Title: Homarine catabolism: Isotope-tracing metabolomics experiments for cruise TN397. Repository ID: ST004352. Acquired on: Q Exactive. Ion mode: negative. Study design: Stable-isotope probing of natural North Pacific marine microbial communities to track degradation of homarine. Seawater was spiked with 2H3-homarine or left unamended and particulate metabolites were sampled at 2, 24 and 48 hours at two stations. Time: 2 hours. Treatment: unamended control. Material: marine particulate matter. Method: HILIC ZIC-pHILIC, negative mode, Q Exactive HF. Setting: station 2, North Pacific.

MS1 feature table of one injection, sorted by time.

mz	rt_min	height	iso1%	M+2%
112.0396	6.58	1.6e5	-	-
306.0583	6.58	1.0e5	-	-
93.0196	6.58	6.2e4	-	-
193.0728	6.58	5.9e4	-	-
255.1000	6.58	4.7e4	-	-
243.0623	6.59	2.3e5	-	-
170.9963	6.59	8.9e4	-	-
114.9353	6.59	8.8e4	-	-
214.0805	6.64	8.4e4	-	-
369.0613	6.65	1.2e5	-	-
119.0345	6.65	5.7e4	-	-
190.0729	6.69	1.7e5	-	-
188.0573	6.69	1.2e5	-	-
176.0823	6.69	1.0e5	-	-
230.1047	6.69	8.3e4	-	-
189.0889	6.69	7.9e4	-	-
228.0889	6.69	7.8e4	-	-
143.0355	6.69	7.1e4	-	-
155.0356	6.69	6.8e4	-	-
176.0573	6.69	6.7e4	-	-
174.0667	6.70	1.3e5	-	-
117.0194	6.70	1.2e5	-	-
226.9332	6.70	5.2e4	-	-
108.0192	6.72	5.2e5	-	-
138.0664	6.72	5.1e5	-	-
177.0776	6.72	4.0e5	-	-
84.0192	6.72	3.7e5	-	-
160.0621	6.72	3.1e5	-	-
200.0938	6.72	3.1e5	-	-
94.0400	6.72	3.0e5	-	-
179.0568	6.72	2.7e5	-	-
112.0397	6.72	2.4e5	-	-
174.0779	6.72	2.3e5	-	-
178.0617	6.72	1.9e5	-	-
166.0616	6.72	1.9e5	-	-
151.0617	6.72	1.8e5	-	-
184.0624	6.72	1.8e5	-	-
201.0779	6.72	1.7e5	-	-
140.0456	6.72	1.7e5	-	-
139.0504	6.72	1.7e5	-	-
112.0506	6.72	1.6e5	-	-
165.0775	6.72	1.6e5	-	-
126.0663	6.72	1.6e5	-	-
127.0503	6.72	1.5e5	-	-
96.0080	6.72	1.5e5	-	-
99.0553	6.72	1.5e5	-	-
215.1047	6.72	1.5e5	-	-
164.0458	6.72	1.5e5	-	-
80.0243	6.72	1.4e5	-	-
115.0502	6.72	1.4e5	-	-
85.0396	6.72	1.4e5	-	-
137.0824	6.72	1.4e5	-	-
137.0460	6.72	1.3e5	-	-
119.0479	6.72	1.3e5	-	-
117.0448	6.72	1.2e5	-	-
94.0035	6.72	1.2e5	-	-
72.9919	6.72	1.2e5	-	-
125.0711	6.72	1.2e5	-	-
139.0617	6.72	1.2e5	-	-
101.0346	6.72	1.2e5	-	-
217.0841	6.72	1.1e5	-	-
151.0505	6.72	1.1e5	-	-
126.0299	6.72	1.1e5	-	-
213.0737	6.72	1.0e5	-	-
237.0891	6.72	8.8e4	-	-
123.0303	6.72	8.6e4	-	-
218.1045	6.72	8.5e4	-	-
211.0735	6.72	8.4e4	-	-
243.1000	6.72	7.4e4	-	-
63.9913	6.72	6.9e4	-	-
241.0844	6.72	6.2e4	-	-
112.0142	6.72	4.8e4	-	-
61.0270	6.73	1.1e5	-	-
100.0030	6.73	7.0e4	-	-
124.0588	6.73	4.9e4	-	-
91.0210	6.75	1.9e5	-	-
106.9798	6.75	1.8e5	-	-
159.0292	6.75	1.8e5	-	-
125.9898	6.75	9.8e4	-	-
98.9657	6.76	2.5e5	-	-
98.9634	6.76	5.1e4	-	-
79.9562	6.78	2.3e5	-	-
336.0795	6.78	6.7e4	-	-
96.9764	6.79	3.7e5	-	-
150.0301	6.81	8.4e4	-	-
160.0621	6.82	1.7e5	-	-
243.0999	6.82	6.6e4	-	-
169.0514	6.82	5.9e4	-	-
78.9178	6.82	5.7e4	-	-
135.0384	6.82	4.6e4	-	-
68.0243	6.84	9.8e4	-	-
110.0713	6.84	7.5e4	-	-
178.0729	6.84	6.7e4	-	-
61.0431	6.84	6.3e4	-	-
221.1545	6.84	5.3e4	-	-
129.0184	6.85	5.0e4	-	-
214.0806	6.87	9.6e4	-	-
83.0433	6.87	5.6e4	-	-
89.0233	6.88	3.7e5	-	-
157.0115	6.88	6.6e4	-	-
